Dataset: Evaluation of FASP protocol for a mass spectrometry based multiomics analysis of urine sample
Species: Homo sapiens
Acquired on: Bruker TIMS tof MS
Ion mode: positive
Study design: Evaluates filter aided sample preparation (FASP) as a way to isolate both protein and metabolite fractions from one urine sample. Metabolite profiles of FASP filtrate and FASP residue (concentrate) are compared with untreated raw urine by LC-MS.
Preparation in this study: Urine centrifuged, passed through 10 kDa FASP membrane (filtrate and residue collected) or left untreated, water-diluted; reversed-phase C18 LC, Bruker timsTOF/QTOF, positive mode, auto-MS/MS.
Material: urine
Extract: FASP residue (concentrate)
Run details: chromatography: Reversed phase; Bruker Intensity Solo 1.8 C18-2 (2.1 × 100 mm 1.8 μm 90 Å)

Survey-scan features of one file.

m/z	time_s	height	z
552.304	455	1.1e4	3
121.064	455	6.6e3	-
751.608	455	4.0e3	-
238.106	455	3.0e3	-
220.135	455	2.1e3	-
314.114	455	2.1e3	-
199.020	455	5.8e3	-
446.144	455	3.8e3	-
1001.476	455	3.4e3	3
135.043	455	3.2e3	-
350.084	456	6.5e3	-
433.109	456	5.8e3	1
203.069	456	4.9e3	-
46.065	456	3.8e3	-
327.104	456	2.7e3	-
373.145	456	2.2e3	-
369.235	456	9.5e3	1
174.054	456	4.0e3	-
474.248	456	3.9e3	1
257.079	456	3.6e3	-
1023.436	456	3.3e3	3
107.048	456	2.4e3	-
857.725	458	9.7e3	3
458.253	458	5.4e3	1
84.044	458	4.6e3	-
237.071	458	3.6e3	-
220.095	458	3.3e3	-
426.202	458	2.4e3	-
657.361	458	2.3e3	-
102.054	458	2.1e3	-
213.053	458	1.1e4	-
288.082	458	1.0e4	1
148.059	458	7.4e3	-
231.063	458	6.7e3	1
185.058	458	5.9e3	1
560.248	458	5.2e3	2
652.406	458	4.8e3	1
194.064	458	4.5e3	-
175.147	458	4.4e3	-
122.026	458	4.1e3	-
173.058	458	4.1e3	-
591.163	458	3.4e3	1
265.105	458	3.0e3	-
374.251	458	2.8e3	-
175.074	458	2.7e3	-
488.266	458	2.4e3	-
302.121	459	6.6e3	1
755.925	459	6.4e3	2
909.754	459	5.3e3	3
248.090	459	4.0e3	-
318.224	459	3.5e3	1
159.027	459	2.7e3	-
338.229	459	2.7e3	-
305.183	459	5.1e3	-
704.268	459	3.8e3	1
193.157	459	3.0e3	-
206.078	459	2.7e3	-
441.271	459	2.5e3	-
825.286	459	2.3e3	1
326.193	460	8.5e3	1
81.069	460	7.8e3	-
475.322	460	6.6e3	1
211.167	460	4.1e3	-
387.198	460	4.0e3	-
352.638	460	3.4e3	2
484.180	460	2.7e3	-
383.128	460	2.6e3	-
325.132	460	2.4e3	-
285.182	461	5.5e3	-
497.181	461	2.6e3	-
133.100	461	2.6e3	-
187.131	462	9.6e3	1
955.424	462	4.6e3	-
381.172	462	3.8e3	1
824.130	462	2.4e3	2
215.126	462	6.1e3	-
824.382	462	4.4e3	2
955.759	462	2.7e3	-
85.028	462	2.5e3	-
282.178	462	2.2e3	-
205.142	463	7.6e3	-
376.266	463	7.1e3	1
60.080	463	2.6e3	-
172.059	463	2.6e3	-
303.153	463	9.9e3	1
496.177	463	8.8e3	-
184.095	463	8.5e3	1
385.110	463	6.8e3	1
345.151	463	5.1e3	-
363.162	463	4.9e3	1
109.064	463	4.2e3	-
334.089	463	4.0e3	-
954.756	463	3.8e3	3
79.053	463	2.9e3	-
53.038	463	2.9e3	-
435.248	463	2.9e3	-
237.183	463	2.6e3	-
211.142	464	3.5e3	-
183.100	464	2.5e3	-
325.128	464	2.1e3	-
